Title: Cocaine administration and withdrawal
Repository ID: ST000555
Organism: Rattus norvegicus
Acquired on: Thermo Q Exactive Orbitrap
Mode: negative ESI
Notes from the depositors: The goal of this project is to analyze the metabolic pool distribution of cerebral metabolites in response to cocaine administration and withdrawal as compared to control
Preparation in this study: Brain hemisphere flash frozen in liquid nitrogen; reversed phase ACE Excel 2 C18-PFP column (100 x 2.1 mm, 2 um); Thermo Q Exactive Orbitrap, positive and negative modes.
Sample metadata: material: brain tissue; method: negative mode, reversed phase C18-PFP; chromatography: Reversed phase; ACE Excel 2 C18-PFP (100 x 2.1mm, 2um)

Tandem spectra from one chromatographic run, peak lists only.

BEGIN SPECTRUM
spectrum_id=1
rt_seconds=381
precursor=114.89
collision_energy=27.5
# M/Z | abundance
114.95 | 100
70.96 | 8
97.01 | 1
END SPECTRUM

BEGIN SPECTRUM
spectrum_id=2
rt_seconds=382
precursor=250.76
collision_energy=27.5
# M/Z | abundance
206.83 | 100
232.82 | 80
188.97 | 39
206.16 | 25
234.84 | 20
179.09 | 16
217.93 | 11
220.31 | 8
183.18 | 7
181.40 | 7
191.04 | 7
236.23 | 4
205.03 | 4
END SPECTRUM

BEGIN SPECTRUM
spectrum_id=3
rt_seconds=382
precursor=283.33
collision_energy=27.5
# M/Z | abundance
264.84 | 100
238.92 | 83
283.52 | 35
242.87 | 27
256.94 | 21
238.03 | 18
267.12 | 15
239.88 | 11
271.03 | 11
137.07 | 11
252.66 | 11
228.76 | 11
251.01 | 11
211.44 | 10
END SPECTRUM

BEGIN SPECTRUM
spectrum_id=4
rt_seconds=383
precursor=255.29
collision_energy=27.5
# M/Z | abundance
236.99 | 100
255.05 | 42
211.00 | 7
236.06 | 6
245.48 | 5
212.18 | 4
END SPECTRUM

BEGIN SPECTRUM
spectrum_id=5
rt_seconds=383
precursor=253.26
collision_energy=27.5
# M/Z | abundance
234.92 | 100
253.13 | 42
235.99 | 15
208.96 | 9
234.02 | 6
225.99 | 4
END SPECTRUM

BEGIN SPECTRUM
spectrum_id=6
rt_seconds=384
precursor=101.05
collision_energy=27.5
# M/Z | abundance
100.88 | 100
56.95 | 8
73.03 | 1
END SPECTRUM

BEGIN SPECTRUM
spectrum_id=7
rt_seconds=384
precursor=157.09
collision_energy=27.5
# M/Z | abundance
157.03 | 100
112.99 | 7
138.92 | 4
111.09 | 1
95.06 | 1
111.91 | 1
120.01 | 1
124.97 | 1
END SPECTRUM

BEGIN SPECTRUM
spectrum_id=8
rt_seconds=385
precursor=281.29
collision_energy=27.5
# M/Z | abundance
262.89 | 100
236.94 | 70
281.12 | 27
271.94 | 14
273.06 | 7
241.00 | 5
224.03 | 5
241.86 | 5
130.10 | 4
END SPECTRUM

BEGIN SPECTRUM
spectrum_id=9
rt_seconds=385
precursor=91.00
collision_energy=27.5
# M/Z | abundance
91.07 | 100
71.04 | 5
89.00 | 3
59.05 | 3
END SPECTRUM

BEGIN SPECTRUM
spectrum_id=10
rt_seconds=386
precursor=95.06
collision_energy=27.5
# M/Z | abundance
94.83 | 100
50.94 | 1
END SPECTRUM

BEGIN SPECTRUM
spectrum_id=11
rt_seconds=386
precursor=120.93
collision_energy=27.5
# M/Z | abundance
120.96 | 100
77.01 | 3
END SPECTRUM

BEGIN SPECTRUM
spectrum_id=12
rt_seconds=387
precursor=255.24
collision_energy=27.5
# M/Z | abundance
236.90 | 100
255.06 | 31
238.00 | 8
235.94 | 6
211.10 | 6
246.99 | 5
245.60 | 5
END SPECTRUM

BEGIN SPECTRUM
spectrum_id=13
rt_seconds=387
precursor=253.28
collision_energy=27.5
# M/Z | abundance
234.80 | 100
253.07 | 18
235.97 | 12
209.26 | 8
END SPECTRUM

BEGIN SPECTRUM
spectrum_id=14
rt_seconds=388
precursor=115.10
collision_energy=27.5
# M/Z | abundance
114.89 | 100
71.03 | 2
58.91 | 1
END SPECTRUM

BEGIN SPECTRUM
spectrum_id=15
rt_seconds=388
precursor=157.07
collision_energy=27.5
# M/Z | abundance
157.04 | 100
138.94 | 7
113.15 | 5
112.40 | 4
126.95 | 1
100.99 | 1
96.99 | 1
END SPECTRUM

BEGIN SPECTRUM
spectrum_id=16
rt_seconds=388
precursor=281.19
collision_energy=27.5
# M/Z | abundance
263.02 | 100
262.31 | 48
236.78 | 43
281.11 | 42
263.74 | 41
272.04 | 35
258.79 | 26
268.01 | 17
246.11 | 16
121.19 | 15
271.32 | 13
249.43 | 11
254.50 | 9
209.32 | 8
END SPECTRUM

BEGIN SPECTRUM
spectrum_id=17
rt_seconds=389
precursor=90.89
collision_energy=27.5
# M/Z | abundance
90.94 | 100
70.92 | 7
88.83 | 4
58.93 | 3
END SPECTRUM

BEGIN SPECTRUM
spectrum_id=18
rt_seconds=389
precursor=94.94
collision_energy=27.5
# M/Z | abundance
94.84 | 100
93.94 | 5
END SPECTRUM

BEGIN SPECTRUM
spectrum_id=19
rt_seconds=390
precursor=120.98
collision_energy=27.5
# M/Z | abundance
120.90 | 100
76.90 | 4
92.93 | 1
END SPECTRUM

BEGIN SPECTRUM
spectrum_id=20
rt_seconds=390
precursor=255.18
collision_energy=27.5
# M/Z | abundance
236.89 | 100
255.32 | 40
236.00 | 10
237.79 | 6
246.77 | 4
211.37 | 4
245.63 | 4
END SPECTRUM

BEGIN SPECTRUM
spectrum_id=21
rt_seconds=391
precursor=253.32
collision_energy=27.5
# M/Z | abundance
234.95 | 100
234.31 | 28
253.03 | 20
235.99 | 12
194.98 | 7
END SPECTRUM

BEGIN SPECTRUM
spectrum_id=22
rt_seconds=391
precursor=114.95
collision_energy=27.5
# M/Z | abundance
115.17 | 100
70.95 | 2
97.05 | 1
59.06 | 1
86.08 | 1
68.96 | 1
112.96 | 1
END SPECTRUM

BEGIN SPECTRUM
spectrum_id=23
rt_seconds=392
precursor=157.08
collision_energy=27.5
# M/Z | abundance
156.99 | 100
112.93 | 10
138.99 | 4
111.00 | 2
114.12 | 1
112.29 | 1
101.04 | 1
138.01 | 1
95.05 | 1
71.05 | 1
127.88 | 1
124.89 | 1
END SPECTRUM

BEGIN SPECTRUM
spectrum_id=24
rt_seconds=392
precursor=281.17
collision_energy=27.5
# M/Z | abundance
262.94 | 100
236.89 | 46
271.22 | 37
259.27 | 32
281.03 | 18
272.38 | 17
263.65 | 16
191.13 | 8
273.12 | 7
235.79 | 7
261.96 | 6
264.39 | 6
END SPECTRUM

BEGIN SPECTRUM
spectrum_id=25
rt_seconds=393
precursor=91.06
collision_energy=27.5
# M/Z | abundance
90.99 | 100
70.90 | 5
59.01 | 4
88.97 | 1
END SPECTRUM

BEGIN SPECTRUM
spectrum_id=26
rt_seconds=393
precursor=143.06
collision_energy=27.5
# M/Z | abundance
142.95 | 100
125.12 | 3
98.95 | 2
124.42 | 2
96.94 | 1
98.05 | 1
113.00 | 1
107.06 | 1
115.12 | 1
END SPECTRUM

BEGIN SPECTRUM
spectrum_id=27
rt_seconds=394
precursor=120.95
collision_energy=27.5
# M/Z | abundance
120.89 | 100
76.96 | 5
END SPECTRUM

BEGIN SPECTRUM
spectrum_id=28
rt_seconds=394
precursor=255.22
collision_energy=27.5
# M/Z | abundance
236.85 | 100
255.20 | 38
236.06 | 10
233.39 | 9
211.06 | 6
246.54 | 4
245.86 | 4
END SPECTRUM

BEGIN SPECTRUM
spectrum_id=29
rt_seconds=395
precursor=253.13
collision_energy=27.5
# M/Z | abundance
234.84 | 100
253.12 | 36
244.03 | 9
235.88 | 9
208.88 | 6
209.57 | 5
242.94 | 5
END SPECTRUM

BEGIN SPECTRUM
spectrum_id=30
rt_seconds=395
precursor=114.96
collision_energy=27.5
# M/Z | abundance
114.99 | 100
96.85 | 3
71.02 | 2
58.94 | 1
END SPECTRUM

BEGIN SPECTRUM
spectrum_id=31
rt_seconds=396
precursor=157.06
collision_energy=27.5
# M/Z | abundance
157.03 | 100
113.08 | 6
138.93 | 6
111.17 | 1
111.87 | 1
101.00 | 1
130.06 | 1
97.91 | 1
101.86 | 1
114.90 | 1
127.98 | 1
128.95 | 1
99.05 | 1
END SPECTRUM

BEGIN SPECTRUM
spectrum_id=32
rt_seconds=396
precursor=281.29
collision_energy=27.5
# M/Z | abundance
263.13 | 100
271.80 | 60
262.11 | 52
237.01 | 49
281.29 | 34
272.65 | 31
254.91 | 29
264.09 | 23
209.03 | 17
224.90 | 12
200.19 | 6
219.13 | 5
259.87 | 5
248.77 | 5
END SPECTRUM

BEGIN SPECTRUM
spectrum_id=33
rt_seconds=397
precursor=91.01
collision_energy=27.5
# M/Z | abundance
90.90 | 100
71.02 | 5
58.92 | 4
89.06 | 2
END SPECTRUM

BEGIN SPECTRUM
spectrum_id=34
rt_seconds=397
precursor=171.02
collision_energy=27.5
# M/Z | abundance
171.07 | 100
127.06 | 26
153.03 | 16
126.42 | 8
125.10 | 5
109.02 | 3
152.13 | 3
101.06 | 3
99.16 | 2
78.89 | 2
154.14 | 2
84.88 | 2
96.91 | 2
87.00 | 1
END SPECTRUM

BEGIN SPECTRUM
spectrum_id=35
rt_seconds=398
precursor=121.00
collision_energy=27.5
# M/Z | abundance
120.91 | 100
76.79 | 3
93.06 | 1
END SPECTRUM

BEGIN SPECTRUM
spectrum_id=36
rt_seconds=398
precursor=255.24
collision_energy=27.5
# M/Z | abundance
236.91 | 100
255.11 | 54
236.25 | 16
245.92 | 14
246.97 | 10
237.84 | 9
253.72 | 8
END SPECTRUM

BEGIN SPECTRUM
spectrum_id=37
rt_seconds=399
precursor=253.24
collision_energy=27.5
# M/Z | abundance
234.87 | 100
253.18 | 32
233.90 | 17
208.97 | 9
235.89 | 8
243.54 | 5
END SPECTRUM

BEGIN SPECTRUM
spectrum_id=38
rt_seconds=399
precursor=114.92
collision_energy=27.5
# M/Z | abundance
115.07 | 100
96.99 | 1
70.96 | 1
END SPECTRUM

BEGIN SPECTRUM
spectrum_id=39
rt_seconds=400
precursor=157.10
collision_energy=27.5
# M/Z | abundance
157.00 | 100
112.97 | 9
139.05 | 7
112.00 | 1
140.06 | 1
137.96 | 1
101.01 | 1
129.12 | 1
95.13 | 1
110.95 | 1
END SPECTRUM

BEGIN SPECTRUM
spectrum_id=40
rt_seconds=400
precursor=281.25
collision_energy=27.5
# M/Z | abundance
263.03 | 100
236.91 | 82
281.06 | 58
272.44 | 24
264.56 | 24
255.02 | 20
124.57 | 13
209.16 | 9
146.03 | 9
238.17 | 8
270.86 | 4
END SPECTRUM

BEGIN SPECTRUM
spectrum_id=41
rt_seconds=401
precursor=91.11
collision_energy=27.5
# M/Z | abundance
90.88 | 100
70.97 | 6
58.98 | 3
88.95 | 2
END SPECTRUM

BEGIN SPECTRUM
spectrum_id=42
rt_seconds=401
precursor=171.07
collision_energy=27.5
# M/Z | abundance
171.00 | 100
127.11 | 23
153.08 | 22
126.16 | 6
125.12 | 5
140.94 | 4
74.81 | 3
112.97 | 2
143.07 | 2
153.88 | 2
111.11 | 2
128.05 | 2
138.83 | 2
78.91 | 1
END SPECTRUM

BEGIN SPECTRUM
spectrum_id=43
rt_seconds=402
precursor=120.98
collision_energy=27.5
# M/Z | abundance
120.98 | 100
77.00 | 3
END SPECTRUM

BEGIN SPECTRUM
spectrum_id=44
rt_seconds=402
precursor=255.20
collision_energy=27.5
# M/Z | abundance
236.84 | 100
255.37 | 54
246.10 | 10
246.85 | 7
211.18 | 7
191.99 | 5
237.99 | 5
228.64 | 4
END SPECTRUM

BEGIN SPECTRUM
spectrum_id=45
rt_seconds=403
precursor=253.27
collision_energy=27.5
# M/Z | abundance
234.93 | 100
252.89 | 34
235.93 | 28
153.95 | 9
208.92 | 8
230.96 | 8
233.79 | 7
243.88 | 5
END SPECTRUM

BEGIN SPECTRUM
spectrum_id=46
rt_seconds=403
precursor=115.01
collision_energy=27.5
# M/Z | abundance
114.99 | 100
97.02 | 2
70.81 | 2
END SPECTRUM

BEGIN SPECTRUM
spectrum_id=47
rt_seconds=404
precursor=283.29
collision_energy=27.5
# M/Z | abundance
265.00 | 100
238.95 | 85
266.10 | 59
283.25 | 49
239.88 | 48
274.01 | 26
221.04 | 22
220.24 | 20
274.99 | 18
273.40 | 14
262.26 | 11
224.06 | 11
255.09 | 10
173.79 | 9
END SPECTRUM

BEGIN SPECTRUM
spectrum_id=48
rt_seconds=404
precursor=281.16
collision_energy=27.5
# M/Z | abundance
262.94 | 100
236.79 | 99
272.09 | 78
264.40 | 49
262.23 | 48
263.75 | 46
281.17 | 29
271.23 | 29
152.31 | 26
258.52 | 25
219.21 | 23
182.97 | 18
252.53 | 15
233.88 | 14
END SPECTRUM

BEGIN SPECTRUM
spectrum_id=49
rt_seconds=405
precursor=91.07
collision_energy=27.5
# M/Z | abundance
90.92 | 100
58.89 | 5
70.98 | 5
89.01 | 3
END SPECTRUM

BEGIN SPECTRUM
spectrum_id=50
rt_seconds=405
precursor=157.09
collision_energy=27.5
# M/Z | abundance
157.05 | 100
113.02 | 4
139.04 | 3
99.08 | 1
130.10 | 1
112.01 | 1
END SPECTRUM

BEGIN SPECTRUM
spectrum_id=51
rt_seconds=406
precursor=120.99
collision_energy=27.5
# M/Z | abundance
120.89 | 100
76.94 | 4
END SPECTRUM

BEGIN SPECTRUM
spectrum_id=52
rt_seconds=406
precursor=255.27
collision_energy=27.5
# M/Z | abundance
236.95 | 100
254.96 | 95
246.06 | 32
245.00 | 29
235.91 | 26
211.05 | 16
233.93 | 11
207.12 | 9
232.91 | 8
174.75 | 6
213.35 | 5
226.05 | 4
246.82 | 4
END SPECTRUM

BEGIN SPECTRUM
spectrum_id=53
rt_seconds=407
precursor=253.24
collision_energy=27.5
# M/Z | abundance
235.02 | 100
234.30 | 49
209.09 | 17
253.09 | 14
236.05 | 8
206.55 | 6
221.38 | 5
208.33 | 5
243.79 | 4
END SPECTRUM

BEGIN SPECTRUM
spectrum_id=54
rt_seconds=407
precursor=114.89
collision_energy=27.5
# M/Z | abundance
114.99 | 100
71.00 | 2
END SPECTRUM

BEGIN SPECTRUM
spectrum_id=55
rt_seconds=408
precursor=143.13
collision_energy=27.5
# M/Z | abundance
142.98 | 100
125.05 | 5
98.94 | 4
112.83 | 1
115.03 | 1
111.03 | 1
97.13 | 1
END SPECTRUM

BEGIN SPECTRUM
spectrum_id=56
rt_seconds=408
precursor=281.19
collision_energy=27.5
# M/Z | abundance
262.99 | 100
271.99 | 83
236.99 | 82
259.56 | 63
271.28 | 55
281.41 | 40
263.94 | 31
235.93 | 29
258.16 | 26
137.05 | 23
104.94 | 15
267.85 | 14
183.11 | 11
256.21 | 11
END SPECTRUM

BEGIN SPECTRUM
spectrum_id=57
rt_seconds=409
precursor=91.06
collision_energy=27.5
# M/Z | abundance
91.01 | 100
70.91 | 7
59.01 | 4
89.09 | 1
END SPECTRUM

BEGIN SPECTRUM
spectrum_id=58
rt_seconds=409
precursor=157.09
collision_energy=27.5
# M/Z | abundance
157.03 | 100
112.80 | 10
139.13 | 3
138.06 | 2
100.97 | 2
113.91 | 1
111.04 | 1
129.08 | 1
END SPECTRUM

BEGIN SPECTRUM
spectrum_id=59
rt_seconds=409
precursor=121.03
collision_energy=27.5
# M/Z | abundance
120.91 | 100
76.99 | 3
92.89 | 1
END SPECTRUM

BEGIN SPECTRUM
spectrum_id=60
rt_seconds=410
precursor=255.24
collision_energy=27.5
# M/Z | abundance
255.22 | 100
237.06 | 93
246.47 | 68
235.97 | 35
245.32 | 28
233.08 | 13
237.85 | 8
232.35 | 6
233.69 | 4
211.08 | 4
END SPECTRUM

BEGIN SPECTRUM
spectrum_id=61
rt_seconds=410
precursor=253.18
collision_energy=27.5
# M/Z | abundance
234.89 | 100
243.98 | 46
234.06 | 45
252.93 | 23
243.17 | 21
209.05 | 19
235.92 | 18
239.46 | 18
229.69 | 15
196.09 | 8
230.84 | 8
245.06 | 7
140.98 | 7
231.46 | 5
END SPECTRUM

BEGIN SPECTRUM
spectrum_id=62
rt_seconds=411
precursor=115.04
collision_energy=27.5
# M/Z | abundance
114.88 | 100
96.97 | 2
71.02 | 1
END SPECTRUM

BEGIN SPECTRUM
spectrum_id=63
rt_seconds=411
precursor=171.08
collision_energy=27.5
# M/Z | abundance
170.98 | 100
126.98 | 28
153.00 | 21
152.02 | 11
124.46 | 3
127.88 | 3
125.11 | 3
111.13 | 3
95.20 | 3
108.99 | 3
74.93 | 2
112.80 | 2
87.07 | 2
99.32 | 2
END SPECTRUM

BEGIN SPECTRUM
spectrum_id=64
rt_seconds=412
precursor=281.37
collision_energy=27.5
# M/Z | abundance
271.60 | 100
272.67 | 49
259.21 | 46
262.90 | 39
253.22 | 38
237.62 | 36
260.39 | 33
150.96 | 8
223.87 | 8
235.19 | 6
226.06 | 6
258.44 | 5
273.61 | 5
END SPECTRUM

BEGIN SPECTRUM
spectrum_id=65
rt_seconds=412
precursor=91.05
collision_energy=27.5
# M/Z | abundance
91.02 | 100
70.97 | 8
58.94 | 5
88.98 | 4
END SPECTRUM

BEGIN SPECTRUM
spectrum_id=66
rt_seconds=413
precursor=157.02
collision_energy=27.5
# M/Z | abundance
157.03 | 100
112.98 | 8
139.07 | 5
137.90 | 1
112.10 | 1
100.96 | 1
111.06 | 1
59.08 | 1
96.86 | 1
95.06 | 1
END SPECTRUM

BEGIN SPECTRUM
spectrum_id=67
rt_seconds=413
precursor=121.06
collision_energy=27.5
# M/Z | abundance
121.04 | 100
76.95 | 4
92.99 | 1
END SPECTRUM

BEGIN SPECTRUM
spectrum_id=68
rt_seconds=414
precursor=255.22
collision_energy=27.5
# M/Z | abundance
236.96 | 100
255.19 | 88
245.30 | 37
237.97 | 31
235.92 | 24
231.90 | 22
211.32 | 15
153.27 | 15
245.99 | 14
246.98 | 12
242.96 | 10
99.99 | 6
233.93 | 6
223.84 | 5
END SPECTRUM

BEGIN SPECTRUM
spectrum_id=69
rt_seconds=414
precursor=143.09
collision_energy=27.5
# M/Z | abundance
143.05 | 100
124.99 | 6
98.98 | 3
113.93 | 1
96.95 | 1
101.05 | 1
END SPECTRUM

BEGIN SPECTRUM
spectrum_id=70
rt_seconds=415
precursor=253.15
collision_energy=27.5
# M/Z | abundance
234.96 | 100
244.11 | 47
253.20 | 22
230.05 | 21
231.89 | 19
242.98 | 17
233.94 | 11
230.92 | 10
209.29 | 9
239.07 | 9
153.95 | 9
240.02 | 8
245.01 | 8
235.97 | 8
END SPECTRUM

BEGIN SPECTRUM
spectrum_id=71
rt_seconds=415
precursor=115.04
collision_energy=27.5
# M/Z | abundance
114.91 | 100
96.72 | 2
70.82 | 1
END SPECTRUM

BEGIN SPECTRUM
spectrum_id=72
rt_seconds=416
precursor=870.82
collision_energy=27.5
# M/Z | abundance
845.31 | 100
794.29 | 39
647.35 | 9
END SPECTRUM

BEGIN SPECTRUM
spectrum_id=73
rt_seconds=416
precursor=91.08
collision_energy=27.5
# M/Z | abundance
90.91 | 100
70.86 | 7
58.89 | 6
88.93 | 5
END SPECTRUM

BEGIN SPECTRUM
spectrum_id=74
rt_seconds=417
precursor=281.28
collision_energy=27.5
# M/Z | abundance
271.67 | 100
281.31 | 45
263.18 | 40
237.03 | 37
258.82 | 19
166.81 | 17
272.70 | 14
235.96 | 9
263.84 | 9
264.97 | 6
267.69 | 6
279.41 | 5
259.96 | 4
END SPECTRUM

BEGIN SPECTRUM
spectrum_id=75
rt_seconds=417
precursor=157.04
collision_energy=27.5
# M/Z | abundance
157.03 | 100
112.91 | 9
139.06 | 4
112.03 | 2
114.87 | 1
111.18 | 1
127.13 | 1
END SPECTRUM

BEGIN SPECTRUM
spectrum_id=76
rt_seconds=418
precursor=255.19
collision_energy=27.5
# M/Z | abundance
237.06 | 100
246.06 | 99
255.12 | 80
233.91 | 33
245.45 | 22
235.97 | 21
246.78 | 17
211.00 | 14
179.82 | 10
192.12 | 10
129.09 | 6
END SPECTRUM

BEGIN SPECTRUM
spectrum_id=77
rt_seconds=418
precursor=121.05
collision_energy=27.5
# M/Z | abundance
120.99 | 100
77.06 | 2
END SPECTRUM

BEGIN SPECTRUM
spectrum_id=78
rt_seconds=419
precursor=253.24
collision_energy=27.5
# M/Z | abundance
234.96 | 100
244.25 | 77
209.00 | 33
253.38 | 32
208.17 | 14
239.94 | 14
234.03 | 12
231.98 | 11
221.91 | 11
152.97 | 10
241.02 | 9
229.31 | 9
217.23 | 9
235.85 | 5
END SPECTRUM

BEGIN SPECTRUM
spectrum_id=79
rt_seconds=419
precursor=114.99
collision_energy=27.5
# M/Z | abundance
114.95 | 100
96.98 | 2
71.04 | 1
END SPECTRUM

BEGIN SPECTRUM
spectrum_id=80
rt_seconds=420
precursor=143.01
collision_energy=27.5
# M/Z | abundance
142.97 | 100
125.07 | 6
99.05 | 6
96.91 | 1
128.05 | 1
99.99 | 1
124.08 | 1
110.92 | 1
END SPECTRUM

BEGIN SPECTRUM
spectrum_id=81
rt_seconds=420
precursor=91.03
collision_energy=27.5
# M/Z | abundance
90.91 | 100
70.94 | 8
88.98 | 6
58.99 | 3
END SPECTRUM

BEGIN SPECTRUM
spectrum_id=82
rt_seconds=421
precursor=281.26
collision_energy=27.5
# M/Z | abundance
258.98 | 100
271.37 | 85
272.05 | 51
262.94 | 47
281.39 | 45
259.95 | 32
236.92 | 30
258.12 | 29
236.08 | 16
268.43 | 12
105.09 | 11
272.87 | 10
224.45 | 9
221.20 | 8
END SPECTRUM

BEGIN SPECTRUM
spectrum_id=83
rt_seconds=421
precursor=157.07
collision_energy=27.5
# M/Z | abundance
157.06 | 100
112.99 | 6
139.05 | 2
138.24 | 2
112.25 | 2
111.00 | 1
94.93 | 1
99.13 | 1
129.00 | 1
144.92 | 1
57.93 | 1
97.07 | 1
115.02 | 1
101.91 | 1
END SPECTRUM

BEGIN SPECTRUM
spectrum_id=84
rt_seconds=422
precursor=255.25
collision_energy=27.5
# M/Z | abundance
236.84 | 100
255.26 | 58
232.89 | 41
211.14 | 20
245.98 | 17
246.89 | 16
245.31 | 16
233.88 | 13
241.84 | 8
192.64 | 6
199.40 | 5
169.12 | 5
243.03 | 5
END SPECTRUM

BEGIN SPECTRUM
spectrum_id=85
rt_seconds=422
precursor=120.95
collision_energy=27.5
# M/Z | abundance
120.95 | 100
77.07 | 5
END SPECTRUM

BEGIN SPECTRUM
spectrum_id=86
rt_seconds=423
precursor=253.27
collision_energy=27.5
# M/Z | abundance
234.95 | 100
229.95 | 59
253.03 | 58
244.17 | 54
231.15 | 37
209.13 | 28
233.93 | 23
232.09 | 21
178.96 | 16
236.03 | 12
240.98 | 12
223.03 | 11
243.16 | 9
143.02 | 8
END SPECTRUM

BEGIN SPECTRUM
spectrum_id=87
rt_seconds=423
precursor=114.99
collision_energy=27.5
# M/Z | abundance
114.92 | 100
70.65 | 2
96.98 | 2
END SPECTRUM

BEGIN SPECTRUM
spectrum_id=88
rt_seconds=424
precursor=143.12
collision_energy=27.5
# M/Z | abundance
143.03 | 100
98.90 | 4
124.86 | 3
96.77 | 1
126.00 | 1
END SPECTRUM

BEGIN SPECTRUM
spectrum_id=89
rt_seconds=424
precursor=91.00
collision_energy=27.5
# M/Z | abundance
90.93 | 100
71.05 | 4
59.01 | 3
88.89 | 2
END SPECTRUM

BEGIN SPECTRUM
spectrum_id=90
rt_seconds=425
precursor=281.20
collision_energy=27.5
# M/Z | abundance
271.73 | 100
280.99 | 20
259.43 | 19
258.48 | 14
265.30 | 12
262.74 | 11
236.81 | 10
278.06 | 10
272.69 | 9
121.28 | 8
237.63 | 7
236.10 | 7
234.11 | 6
217.85 | 6
END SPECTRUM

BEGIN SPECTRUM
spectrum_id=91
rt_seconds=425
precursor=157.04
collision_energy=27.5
# M/Z | abundance
157.05 | 100
139.03 | 6
113.10 | 5
110.90 | 2
112.13 | 1
94.97 | 1
137.99 | 1
END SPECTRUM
